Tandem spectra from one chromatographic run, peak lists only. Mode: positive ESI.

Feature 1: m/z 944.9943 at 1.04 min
mass/charge,rel. int.
944.9854,1.00
777.6243,0.60
658.0255,0.55
681.8370,0.55
482.9510,0.52
176.0605,0.45
642.8464,0.44
378.7076,0.43
707.6573,0.39
785.8057,0.39
937.1628,0.36
746.6355,0.34
659.0559,0.33
929.2501,0.33
850.8947,0.30
879.9761,0.30
146.0535,0.29
669.9606,0.29
644.0314,0.26
741.6194,0.26
319.2532,0.23

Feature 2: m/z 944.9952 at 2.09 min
mass/charge,rel. int.
945.0043,1.00
631.8410,0.82
247.1009,0.76
571.7691,0.65
571.6978,0.62
940.8487,0.51
624.9542,0.47
772.9420,0.47
798.1752,0.46
884.9784,0.41
712.7115,0.40
534.7645,0.37
532.0694,0.36
942.6666,0.32
460.5268,0.31

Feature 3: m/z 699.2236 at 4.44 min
mass/charge,rel. int.
106.0479,1.00
333.0875,0.66
160.0298,0.48
350.1095,0.37
381.1464,0.26
334.0829,0.24
353.1567,0.23
191.0737,0.22
163.0745,0.21
443.0805,0.20
382.1509,0.19
483.1626,0.19
519.0131,0.18
430.9047,0.18
174.0536,0.17
146.0440,0.17
201.0557,0.17
331.8354,0.16
383.2204,0.16
233.0379,0.16
305.0887,0.16
488.7923,0.16

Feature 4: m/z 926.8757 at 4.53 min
mass/charge,rel. int.
923.0097,1.00
922.0066,0.24
923.1343,0.15
924.0300,0.14
828.2017,0.13
129.0854,0.13
321.9266,0.12
277.1307,0.11
134.9860,0.11
741.4359,0.10
338.0971,0.10
922.1259,0.10
190.0464,0.10
287.1479,0.09
407.1022,0.09
789.8570,0.09
495.2258,0.09
669.2100,0.09
586.2339,0.08
254.9879,0.08
678.8301,0.08
866.7116,0.08

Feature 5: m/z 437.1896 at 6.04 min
mass/charge,rel. int.
437.1879,1.00
107.0684,0.17
169.0489,0.14
156.8815,0.14
265.0435,0.13
337.1911,0.13
226.1369,0.13
235.1274,0.12
305.9712,0.12
188.0931,0.11
134.9859,0.11
216.9964,0.11
332.1288,0.11
133.0824,0.11
303.1160,0.11
222.8870,0.10
248.8947,0.10
164.9128,0.09
356.1366,0.09
126.0740,0.09
226.9208,0.09
391.1964,0.09

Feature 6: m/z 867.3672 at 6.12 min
mass/charge,rel. int.
453.1613,1.00
454.1656,0.35
455.1659,0.16
437.1928,0.09
567.2333,0.07
359.0196,0.06
284.1774,0.06
456.1647,0.06
553.0016,0.06
575.1118,0.06
344.1439,0.05
446.8835,0.05
452.9682,0.05
663.9025,0.05
219.1305,0.05
781.8649,0.05
416.7648,0.05
414.9082,0.05
203.0535,0.05
304.1099,0.05
430.9910,0.04
456.7543,0.04

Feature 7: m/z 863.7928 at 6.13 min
mass/charge,rel. int.
453.1644,1.00
454.1687,0.23
437.1908,0.10
355.1728,0.09
250.9121,0.09
437.2245,0.09
119.0639,0.08
299.2139,0.08
86.0772,0.08
231.7375,0.07
456.8393,0.07
779.0880,0.07
690.7000,0.07
223.9090,0.07
186.9170,0.07
437.9148,0.07
551.9176,0.07
632.1902,0.07
438.1894,0.06
237.1220,0.06
317.1820,0.06
454.0986,0.06

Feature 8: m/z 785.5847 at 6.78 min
mass/charge,rel. int.
184.0615,1.00
605.5361,0.15
384.0695,0.11
120.0642,0.11
661.3911,0.09
185.0678,0.09
124.9830,0.09
269.2255,0.09
604.5400,0.08
283.1701,0.08
593.0842,0.08
785.5756,0.08
200.1015,0.08
186.1597,0.08
167.0157,0.08
370.9759,0.07
186.0350,0.07
364.9280,0.07
432.7227,0.07
442.8006,0.07
224.0076,0.07
339.2864,0.07

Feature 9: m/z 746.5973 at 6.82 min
mass/charge,rel. int.
184.0615,1.00
605.5582,0.24
324.9518,0.16
181.0872,0.15
450.7509,0.15
129.0924,0.15
126.9508,0.14
244.1756,0.14
609.5217,0.14
97.0819,0.13
573.9398,0.13
406.3091,0.13
145.0871,0.12
185.0613,0.12
185.9782,0.12
263.7542,0.12
389.0180,0.12
395.8782,0.11
197.0425,0.11
242.9377,0.11
555.0573,0.11
359.9026,0.11

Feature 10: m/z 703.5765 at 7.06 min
mass/charge,rel. int.
184.0615,1.00
337.2714,0.19
148.0232,0.16
124.9842,0.13
329.0530,0.12
338.2804,0.12
160.8911,0.12
142.0616,0.11
135.1039,0.11
161.0021,0.11
137.1172,0.11
249.0580,0.11
303.0262,0.11
477.0587,0.11
208.1679,0.11
124.0973,0.10
239.0611,0.10
460.2796,0.10
468.9480,0.10
286.9830,0.10
405.2073,0.10
444.2490,0.10

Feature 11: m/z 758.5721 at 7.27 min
mass/charge,rel. int.
184.0602,1.00
274.0847,0.18
184.0967,0.13
140.0545,0.12
185.0682,0.12
225.1069,0.11
186.0646,0.11
213.8134,0.11
495.1908,0.11
134.9930,0.11
146.9646,0.11
304.9674,0.11
160.0249,0.10
461.2612,0.10
140.8863,0.10
539.8660,0.10
758.5798,0.10
519.2536,0.09
657.4706,0.09
756.5552,0.09
194.0344,0.09
341.2961,0.09

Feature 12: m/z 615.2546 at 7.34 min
mass/charge,rel. int.
337.0965,1.00
339.1079,0.22
338.1046,0.15
256.9919,0.10
264.2545,0.10
106.0218,0.09
149.1186,0.09
396.8394,0.09
288.9768,0.09
115.0951,0.08
337.2387,0.08
321.1068,0.07
337.2752,0.07
221.0626,0.07
134.9860,0.07
338.9860,0.07
176.0561,0.07
244.8529,0.07
335.1190,0.07
270.9013,0.06
428.9964,0.06
440.1647,0.06

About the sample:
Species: Homo sapiens
Mass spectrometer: maXis
Method: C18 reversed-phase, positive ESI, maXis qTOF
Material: sputum
Title: Cross Sectional CF Sputum Samples
